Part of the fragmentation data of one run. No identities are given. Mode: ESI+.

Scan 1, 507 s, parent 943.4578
strong (>30%): 943.4572
medium (5-30%): 89.0590 133.0852 147.0465 166.0904 177.1118 188.1037 207.1039 251.1325 940.9800

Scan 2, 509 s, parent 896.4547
strong (>30%): 89.0590 119.0517 133.0857 147.0468 163.0781 177.1122 207.1050 251.1305
medium (5-30%): 159.1018 189.0941

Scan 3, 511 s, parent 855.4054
strong (>30%): 855.4044
medium (5-30%): 89.0588 133.0858 147.0467 177.1117 207.1053
weak (<5%): 119.0517 144.0767 163.0778 167.0552

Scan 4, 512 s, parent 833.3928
strong (>30%): 833.3920
medium (5-30%): 133.0856
weak (<5%): 89.0592 119.0522 144.0771 147.0472 163.0780 177.1120 207.1041 251.1315

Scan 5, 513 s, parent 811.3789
strong (>30%): 811.3785
medium (5-30%): 119.0514 133.0855
weak (<5%): 89.0595 144.0767 147.0470 163.0782 167.0554 177.1118 207.1038

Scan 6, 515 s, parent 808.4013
strong (>30%): 89.0587 119.0530 133.0853 147.0462 163.0784 167.0558 177.1127 207.1036 251.1294 299.0615

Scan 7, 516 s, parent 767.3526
strong (>30%): 767.3531
medium (5-30%): 119.0520 133.0856
weak (<5%): 89.0587 147.0464 163.0782 167.0550 177.1121 207.1051 251.1314

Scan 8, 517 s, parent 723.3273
strong (>30%): 723.3268
weak (<5%): 89.0587 119.0521 133.0857 147.0479 149.0443 163.0781 167.0546 177.1130 207.1049

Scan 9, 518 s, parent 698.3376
strong (>30%): 89.0591 119.0524 133.0861 147.0471 163.0783 167.0554 207.1050 239.0950 251.1303 299.0616

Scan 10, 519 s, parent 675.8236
strong (>30%): 89.0588 119.0522 133.0859 147.0472 163.0790 167.0552 177.1127 207.1052 239.0947 299.0625

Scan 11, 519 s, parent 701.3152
strong (>30%): 701.3143
medium (5-30%): 133.0857 147.0471
weak (<5%): 89.0596 119.0506 163.0787 167.0559 207.1045 239.0938 251.1296

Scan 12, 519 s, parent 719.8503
strong (>30%): 89.0595 119.0522 133.0859 147.0470 163.0778 167.0550 177.1133 207.1046 251.1312 717.7984

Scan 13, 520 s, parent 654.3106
strong (>30%): 89.0583 119.0519 133.0856 147.0473 149.0441 163.0786 167.0560 207.1041 239.0949 299.0635

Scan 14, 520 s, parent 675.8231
strong (>30%): 89.0593 119.0526 133.0852 147.0473 163.0784 167.0549 177.1111 207.1047 239.0963 299.0627

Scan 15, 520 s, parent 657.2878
strong (>30%): 657.2872
medium (5-30%): 119.0513 133.0854 167.0561
weak (<5%): 89.0589 147.0466 149.0433 163.0783 239.0944 240.0978

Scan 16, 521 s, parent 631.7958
strong (>30%): 89.0588 119.0523 133.0856 147.0473 163.0783 167.0547 177.1135 207.1039 239.0949 299.0598

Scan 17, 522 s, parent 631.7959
strong (>30%): 89.0590 119.0516 133.0849 147.0462 163.0786 167.0549 177.1121 189.0946 207.1062 239.0935

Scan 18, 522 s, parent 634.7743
strong (>30%): 634.7736
medium (5-30%): 89.0585 119.0525 133.0860 167.0551
weak (<5%): 134.0850 147.0459 149.0434 163.0777 225.0450

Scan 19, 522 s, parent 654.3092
strong (>30%): 87.0435 119.0513 133.0849 147.0456 149.0474 167.0582 169.0493 207.1033 251.1279 299.0641

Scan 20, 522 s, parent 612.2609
strong (>30%): 612.2595
medium (5-30%): 119.0531 133.0867 167.0533
weak (<5%): 89.0580 147.0458 163.0816 207.1022 208.1081 221.1407

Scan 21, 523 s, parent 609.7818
strong (>30%): 119.0539 133.0856 147.0475 163.0762 167.0547 169.0324 207.0997 239.0923
medium (5-30%): 148.0525 177.1189

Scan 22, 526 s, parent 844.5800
strong (>30%): 227.2004 228.2041 844.5789
medium (5-30%): 133.0849 175.1334 389.2496 447.2891 505.3321 621.4226 795.5316

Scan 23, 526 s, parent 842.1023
strong (>30%): 227.2008
medium (5-30%): 157.1226 175.1339 228.2044 563.3723
weak (<5%): 117.0923 331.2043 447.2969 622.4224 795.5388

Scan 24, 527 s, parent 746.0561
strong (>30%): 133.0862 177.1115 221.1387 283.1751
medium (5-30%): 89.0590 144.0770 166.0887 167.0563 175.0960 188.1033

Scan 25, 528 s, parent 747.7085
strong (>30%): 133.0861 177.1124 283.1750
medium (5-30%): 89.0597 166.0883 189.0935 221.1390 284.1823 744.8420 745.5175

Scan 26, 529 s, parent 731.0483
strong (>30%): 89.0597 133.0854 177.1122 221.1384 283.1754
medium (5-30%): 144.0766 145.0682 166.0909 167.0555 188.1024

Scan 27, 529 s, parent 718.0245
strong (>30%): 89.0592 133.0859 144.0773 166.0896 177.1122 188.1028 221.1384 283.1742
medium (5-30%): 210.1150 239.0956

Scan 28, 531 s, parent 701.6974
strong (>30%): 89.0591 133.0861 177.1126 283.1749
medium (5-30%): 144.0766 166.0896 188.1039 221.1385 299.0612 613.3390

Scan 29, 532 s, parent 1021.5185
strong (>30%): 89.0588 133.0858 147.0470 163.0787 177.1118 207.1042
medium (5-30%): 119.0520 189.0945 251.1310 1021.5176

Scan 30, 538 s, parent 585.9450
strong (>30%): 133.0835 177.1130 239.0961
medium (5-30%): 89.0606 144.0777 167.0556 241.0993 391.2034 463.2429 481.2603

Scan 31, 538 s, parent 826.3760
strong (>30%): 826.3746
medium (5-30%): 133.0851
weak (<5%): 89.0592 119.0515 147.0470 163.0777 177.1112 207.1053 239.0950 251.1307

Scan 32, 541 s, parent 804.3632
strong (>30%): 804.3625
medium (5-30%): 133.0860
weak (<5%): 89.0590 119.0521 147.0470 163.0786 167.0556 177.1121 207.1047 239.0948

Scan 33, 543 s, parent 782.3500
strong (>30%): 782.3481
medium (5-30%): 89.0584 119.0515 133.0862 147.0473 163.0771 239.0949
weak (<5%): 167.0534 207.1048 251.1313

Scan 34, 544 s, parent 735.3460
strong (>30%): 89.0591 119.0519 133.0859 147.0469 163.0782 167.0551 177.1125 207.1047 239.0948 251.1307

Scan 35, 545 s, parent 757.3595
strong (>30%): 89.0595 119.0518 133.0856 145.0698 147.0465 163.0785 177.1127 207.1049 239.0950 355.0699

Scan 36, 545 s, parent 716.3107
strong (>30%): 716.3099
weak (<5%): 89.0582 119.0514 133.0852 147.0482 163.0789 167.0547 207.1047 239.0951 300.0616

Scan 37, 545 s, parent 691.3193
strong (>30%): 89.0591 119.0514 133.0854 147.0466 163.0784 167.0557 177.1108 207.1049 239.0952 251.1310

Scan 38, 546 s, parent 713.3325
strong (>30%): 119.0521 133.0860 147.0470 163.0789 167.0563 207.1057 239.0939
medium (5-30%): 89.0588 221.0837 299.0616

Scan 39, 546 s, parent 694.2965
strong (>30%): 694.2957
medium (5-30%): 119.0537 239.0941
weak (<5%): 89.0587 133.0864 147.0476 163.0784 167.0546 207.1055 692.4589

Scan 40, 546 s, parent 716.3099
strong (>30%): 716.3088
medium (5-30%): 89.0602 119.0532 133.0874 147.0492 163.0786 167.0547 207.1070
weak (<5%): 239.0980 299.0576

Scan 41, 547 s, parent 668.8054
strong (>30%): 89.0586 119.0521 133.0826 147.0484 163.0764 165.0559 167.0546 207.1047 295.8985 311.2896

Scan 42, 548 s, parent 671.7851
strong (>30%): 671.7836
medium (5-30%): 89.0587 163.0770 167.0568 311.2849 669.9275
weak (<5%): 119.0505 133.0844 207.0571 669.4255

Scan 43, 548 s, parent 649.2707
strong (>30%): 649.2701
medium (5-30%): 119.0523 133.0883 225.0433 239.0987 646.4851 647.7222
weak (<5%): 216.0970 317.8844 647.4250

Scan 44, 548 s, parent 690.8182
strong (>30%): 119.0526 133.0853 163.0786 164.0826 167.0547 177.1131 207.1030 221.0948 239.0948 295.8919

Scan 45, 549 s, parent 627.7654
strong (>30%): 117.0885 175.1318 177.1144 313.1984 342.2162 389.2502 447.2920 505.3424 621.4152 627.7582

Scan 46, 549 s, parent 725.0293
strong (>30%): 115.1120 147.0427 173.1531 231.1986 269.2487 281.2494 295.8961 313.1978 387.2750 694.2946

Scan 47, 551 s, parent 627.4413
strong (>30%): 117.0913 186.1259 371.2441 389.2477 409.2666 447.2956 496.3312 505.3355 563.3718 621.4188

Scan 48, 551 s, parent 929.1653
strong (>30%): 87.0439 115.0745 117.0903 175.1326 215.1442 233.1760 447.2910 563.3801 737.5021 853.5873

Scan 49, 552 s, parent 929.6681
strong (>30%): 117.0911 175.1325 233.1749 255.2315 447.2938 505.3380 563.3745 679.4566 737.5004 795.5455

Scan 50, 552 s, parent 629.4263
strong (>30%): 629.4266
medium (5-30%): 389.2170 389.2548 390.2540 409.2655 447.2941 467.3074 505.3360 563.3771 621.4210

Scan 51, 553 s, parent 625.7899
strong (>30%): 117.0890 175.1319 389.2523 438.2889 447.2921 448.2961 505.3373 564.3746 621.4171 623.0287

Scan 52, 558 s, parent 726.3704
strong (>30%): 133.0858 177.1125 221.1383 283.1744
medium (5-30%): 89.0601 144.0775 166.0887 188.1012 207.1051 239.0944

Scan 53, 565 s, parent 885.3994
strong (>30%): 885.3990
medium (5-30%): 89.0593 119.0515 133.0858 147.0470 163.0784 207.1047
weak (<5%): 177.1118 239.0955 251.1309

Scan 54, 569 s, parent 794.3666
strong (>30%): 89.0594 119.0522 133.0854 147.0477 163.0783 177.1107 207.1045 239.0963 251.1303
medium (5-30%): 159.1012

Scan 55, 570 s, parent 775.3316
strong (>30%): 775.3317
medium (5-30%): 119.0517 133.0854 147.0465
weak (<5%): 89.0589 163.0787 167.0558 207.1037 239.0944 251.1287

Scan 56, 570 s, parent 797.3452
strong (>30%): 797.3440
medium (5-30%): 119.0520 133.0861 147.0466 167.0564
weak (<5%): 89.0596 163.0785 177.1123 239.0928 251.1333

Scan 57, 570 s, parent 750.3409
strong (>30%): 89.0591 119.0518 133.0851 147.0456 163.0785 167.0555 207.1039 239.0948 251.1318 299.0614

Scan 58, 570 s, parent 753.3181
strong (>30%): 753.3186
medium (5-30%): 119.0520 133.0847
weak (<5%): 87.0433 147.0469 163.0785 167.0560 207.1021 239.0950 251.1286

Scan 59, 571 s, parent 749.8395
strong (>30%): 89.0592 119.0518 133.0855 147.0460 163.0780 167.0549 207.1042 239.0949 251.1300
medium (5-30%): 145.0676

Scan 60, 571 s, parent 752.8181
strong (>30%): 752.8179
medium (5-30%): 119.0517 133.0849 147.0476 163.0773 167.0561 207.1050 239.0938
weak (<5%): 89.0582 225.0414

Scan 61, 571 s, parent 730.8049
strong (>30%): 730.8030
medium (5-30%): 89.0587 119.0518 133.0851 147.0462 167.0551 207.1035 239.0948 283.2628
weak (<5%): 163.0735

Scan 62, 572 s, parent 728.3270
strong (>30%): 119.0527 147.0460 283.2628
medium (5-30%): 89.0592 133.0853 163.0798 167.0567 177.1120 239.0969 284.2667

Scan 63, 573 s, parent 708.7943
strong (>30%): 708.7932
medium (5-30%): 89.0615 145.0730 147.0468 163.0770 167.0534 190.0916 207.1048 239.0944 707.2310

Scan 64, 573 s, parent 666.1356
strong (>30%): 117.0895 233.1738 371.2399 389.2515 447.2867 467.3058 505.3382 621.4148 622.4190 664.2640

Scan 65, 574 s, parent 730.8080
strong (>30%): 730.8080
medium (5-30%): 119.0506 133.0864 163.0775 170.0299 253.1418 283.2639 421.2575 727.4722 728.9798

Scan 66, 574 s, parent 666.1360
strong (>30%): 117.0898 313.1966 389.2506 438.2898 447.2956 496.3260 505.3394 506.3356 621.4192 664.2690

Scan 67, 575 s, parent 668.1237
strong (>30%): 668.1239
medium (5-30%): 389.2482 438.2902 447.2933 505.3359 525.3497 563.3752 621.4173 664.7619 665.2718

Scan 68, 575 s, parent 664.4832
strong (>30%): 117.0911 331.2093 389.2509 438.2866 438.7907 447.2938 467.3062 505.3364 563.3744 621.4151

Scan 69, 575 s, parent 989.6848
strong (>30%): 989.6832
medium (5-30%): 87.0430 117.0919 145.0693 157.1295 255.2317 621.4159 970.6725 986.6907 987.1822

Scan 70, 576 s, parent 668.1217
strong (>30%): 668.1198
medium (5-30%): 233.1768 389.2498 409.2669 409.7693 447.2928 496.3301 505.3369 621.4125 664.7650

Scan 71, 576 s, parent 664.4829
strong (>30%): 175.1347 233.1753 313.1948 331.2027 389.2500 438.2893 447.2886 505.3303 525.3578 563.3777

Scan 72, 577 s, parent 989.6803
strong (>30%): 989.6782
medium (5-30%): 87.0452 117.0894 175.1365 203.1283 206.1333 429.2846 853.5889 986.6736 987.1838

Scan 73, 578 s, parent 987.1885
strong (>30%): 87.0434 117.0911 175.1322 200.1222 203.1292 233.1766 987.1859
medium (5-30%): 145.0854 261.1719 679.4623

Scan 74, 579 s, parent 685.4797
strong (>30%): 117.0909 133.0872 157.1079 175.1311 227.2001 253.9295 317.8812 345.2101 456.3369 467.3035

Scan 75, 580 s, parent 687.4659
strong (>30%): 685.4382 687.4653
medium (5-30%): 117.0905 233.1736 240.9015 389.2549 409.2837 429.2778 438.2902 667.4454

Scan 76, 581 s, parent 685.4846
strong (>30%): 115.0744 117.0885 175.1344 283.2657 313.1994 380.2444 389.2506 438.2824 621.4162 679.4515

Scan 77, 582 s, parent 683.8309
strong (>30%): 117.0897 175.1333 233.1776 389.2497 390.2560 496.8402 505.3369 622.4261 670.4551 670.9554

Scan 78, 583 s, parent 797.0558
strong (>30%): 89.0585 133.0860 177.1122 283.1742
medium (5-30%): 144.0762 166.0929 175.0956 188.1044 221.1386 239.0973

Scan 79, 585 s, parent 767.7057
strong (>30%): 133.0855 144.0766 177.1122 221.1372 283.1766
medium (5-30%): 89.0584 166.0904 188.1041 309.1924 327.1998

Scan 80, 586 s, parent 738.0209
strong (>30%): 89.0591 133.0862 144.0782 177.1134 283.1763
medium (5-30%): 167.0535 188.1040 221.1392 239.0954 251.1329

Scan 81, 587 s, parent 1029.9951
strong (>30%): 89.0593 119.0513 133.0853 147.0472 159.1013 163.0788 177.1113 207.1051 251.1312 1029.9941

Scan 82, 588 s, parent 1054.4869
strong (>30%): 1054.4869
medium (5-30%): 89.0593 119.0512 133.0861 147.0461 163.0780 177.1125 207.1043 251.1289 1052.0057

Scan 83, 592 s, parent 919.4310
strong (>30%): 89.0592 119.0519 133.0858 147.0469 163.0784 177.1126 207.1049 251.1314
medium (5-30%): 145.0683 239.0953

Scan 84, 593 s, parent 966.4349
strong (>30%): 966.4346
medium (5-30%): 89.0589 119.0515 133.0858 147.0466 163.0785 177.1129 207.1045 251.1311 963.9543

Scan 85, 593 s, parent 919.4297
strong (>30%): 89.0591 119.0516 133.0855 147.0471 163.0784 177.1127 207.1042 251.1306
medium (5-30%): 167.0546 239.0947

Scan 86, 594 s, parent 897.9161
strong (>30%): 89.0596 119.0515 133.0860 147.0470 163.0783 177.1120 207.1045 251.1323
medium (5-30%): 189.0932 239.0948

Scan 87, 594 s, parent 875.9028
strong (>30%): 89.0585 119.0519 133.0859 147.0474 163.0786 167.0547 177.1124 207.1044 239.0955 251.1318

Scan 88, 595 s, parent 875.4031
strong (>30%): 89.0587 119.0516 133.0858 147.0465 163.0793 177.1122 189.0946 207.1044 251.1315
medium (5-30%): 239.0945

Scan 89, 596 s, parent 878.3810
strong (>30%): 878.3804
medium (5-30%): 133.0859
weak (<5%): 119.0522 147.0473 163.0774 167.0542 177.1118 207.1050 239.0971 251.1300

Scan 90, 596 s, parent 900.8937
strong (>30%): 899.3926 900.8939
medium (5-30%): 119.0519 133.0859 163.0785 207.1050
weak (<5%): 89.0584 147.0481 177.1126 239.0937

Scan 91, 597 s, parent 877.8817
strong (>30%): 877.8810
medium (5-30%): 119.0517 133.0851 207.1043
weak (<5%): 89.0584 147.0479 163.0789 177.1121 189.0949 251.1304

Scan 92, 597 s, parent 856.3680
strong (>30%): 856.3679
medium (5-30%): 119.0525 133.0862
weak (<5%): 147.0458 163.0786 167.0583 177.1108 207.1038 239.0933 251.1329

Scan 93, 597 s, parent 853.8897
strong (>30%): 89.0592 119.0517 133.0860 145.0671 147.0471 163.0790 167.0540 177.1115 207.1067 239.0938

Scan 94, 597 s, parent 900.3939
strong (>30%): 900.3915
medium (5-30%): 87.0455 119.0511 133.0852 163.0802 207.1030 226.9509
weak (<5%): 89.0603 251.1300 252.1383

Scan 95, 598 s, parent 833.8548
strong (>30%): 833.8525
medium (5-30%): 119.0520 218.9155 226.9506 537.8302
weak (<5%): 120.0304 149.0473 177.1146 207.1040 208.1071

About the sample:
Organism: Homo sapiens
Mass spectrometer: maXis
Study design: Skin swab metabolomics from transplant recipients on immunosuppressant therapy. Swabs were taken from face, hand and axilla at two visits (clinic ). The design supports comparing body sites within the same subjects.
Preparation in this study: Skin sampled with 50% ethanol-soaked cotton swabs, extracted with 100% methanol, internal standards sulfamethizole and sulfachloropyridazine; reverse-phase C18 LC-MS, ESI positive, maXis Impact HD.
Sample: side: Right; clinical group: transplant recipients, chronic illness; extract: methanol 100%; method: reverse phase C18, ESI positive, maXis Impact HD; treatment: immunosuppressant therapy after organ transplant; material: hand skin swab; time: clinic visit
Title: ImmunosuppressantStudy Skin mzXML PUBLIC
